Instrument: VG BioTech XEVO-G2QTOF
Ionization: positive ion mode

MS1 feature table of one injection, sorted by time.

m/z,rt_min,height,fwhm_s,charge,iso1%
110.021,8.39,2.2e2,2,-,-
165.981,8.39,1.6e2,2,-,-
149.929,8.39,1.3e2,3,-,-
199.989,8.39,1.2e2,1,-,-
140.994,8.39,1.1e2,3,-,-
295.228,8.40,1.8e2,1,-,-
335.201,8.40,1.6e2,2,-,-
199.166,8.40,1.5e2,7,-,-
131.535,8.40,1.5e2,2,-,-
147.930,8.40,1.2e2,4,-,-
113.019,8.41,2.1e2,2,-,-
225.181,8.41,1.2e2,2,-,-
223.984,8.41,1.9e2,2,-,-
91.503,8.42,1.7e2,6,-,-
213.184,8.42,1.3e2,2,-,-
279.234,8.42,2.9e2,3,-,-
449.108,8.42,2.8e2,3,-,-
156.989,8.42,2.0e2,1,-,-
186.977,8.42,1.5e2,2,-,-
94.046,8.43,2.0e2,2,-,-
355.102,8.44,2.4e2,6,-,-
223.990,8.44,3.3e2,4,-,-
158.963,8.44,3.1e2,3,-,-
176.091,8.45,1.6e2,2,-,-
141.980,8.45,1.4e2,2,-,-
131.531,8.45,1.2e2,3,-,-
353.207,8.45,1.1e2,2,-,-
158.960,8.46,2.2e2,7,-,-
335.197,8.46,1.7e2,3,-,-
130.965,8.46,1.5e2,3,-,-
171.151,8.46,1.1e2,5,-,-
279.231,8.48,3.6e2,4,-,-
142.122,8.48,1.6e2,3,-,-
153.124,8.48,1.3e2,2,-,-
182.964,8.49,1.2e2,4,-,-
112.517,8.49,3.0e2,4,-,-
295.226,8.49,2.8e2,2,-,-
280.232,8.49,1.3e2,3,-,-
160.982,8.49,1.1e2,5,-,-
110.017,8.50,1.9e2,1,-,-
160.099,8.50,1.2e2,1,-,-
227.194,8.50,1.3e2,3,-,-
140.996,8.51,1.3e2,5,-,-
91.500,8.51,1.6e2,1,-,-
195.996,8.51,1.5e2,2,-,-
449.106,8.52,2.8e2,6,-,-
148.059,8.52,2.1e2,2,-,-
227.201,8.52,1.5e2,2,-,-
163.033,8.52,1.4e2,2,-,-
115.964,8.52,1.2e2,2,-,-
281.243,8.52,2.7e2,4,-,-
279.235,8.52,2.5e2,2,-,-
297.240,8.52,2.2e2,4,-,-
297.247,8.52,1.9e2,1,-,-
140.991,8.52,1.4e2,2,-,-
163.042,8.53,2.5e2,2,-,-
182.959,8.53,1.4e2,4,-,-
337.212,8.53,1.1e2,2,-,-
213.187,8.53,1.8e2,2,-,-
154.966,8.53,1.1e2,2,-,-
186.978,8.54,1.3e2,2,-,-
251.202,8.54,1.8e2,3,-,-
113.016,8.54,3.2e2,2,-,-
195.991,8.54,1.7e2,2,-,-
81.521,8.55,1.4e2,1,-,-
113.019,8.56,1.2e2,2,-,-
90.507,8.56,3.6e2,3,-,-
148.061,8.56,1.8e2,1,-,-
171.147,8.56,1.3e2,3,-,-
295.226,8.56,1.3e2,3,-,-
131.533,8.56,1.5e2,1,-,-
279.230,8.57,2.5e2,1,-,-
190.957,8.57,1.5e2,1,-,-
94.046,8.57,1.5e2,3,-,-
251.194,8.57,1.1e2,2,-,-
335.197,8.58,1.9e2,1,-,-
297.239,8.58,3.0e2,2,-,-
223.989,8.58,2.0e2,4,-,-
130.049,8.58,1.6e2,6,-,-
91.500,8.58,1.2e2,1,-,-
281.248,8.59,3.7e2,1,-,-
156.987,8.59,2.1e2,1,-,-
186.979,8.59,2.1e2,1,-,-
176.092,8.59,1.3e2,2,-,-
353.270,8.59,1.3e2,2,-,-
141.986,8.59,1.5e2,2,-,-
169.086,8.59,1.2e2,2,-,-
153.129,8.60,1.3e2,1,-,-
148.058,8.60,1.9e2,3,-,-
564.414,8.60,1.3e2,2,-,-
111.519,8.60,3.5e2,6,-,-
256.915,8.60,1.3e2,2,-,-
169.977,8.60,1.3e2,2,-,-
132.532,8.60,1.2e2,2,-,-
156.991,8.61,1.8e2,2,-,-
139.988,8.62,3.5e2,5,-,-
421.239,8.62,2.5e2,3,-,-
467.245,8.62,2.1e2,2,-,-
355.097,8.62,1.5e2,6,-,-
381.073,8.62,1.2e2,4,-,-
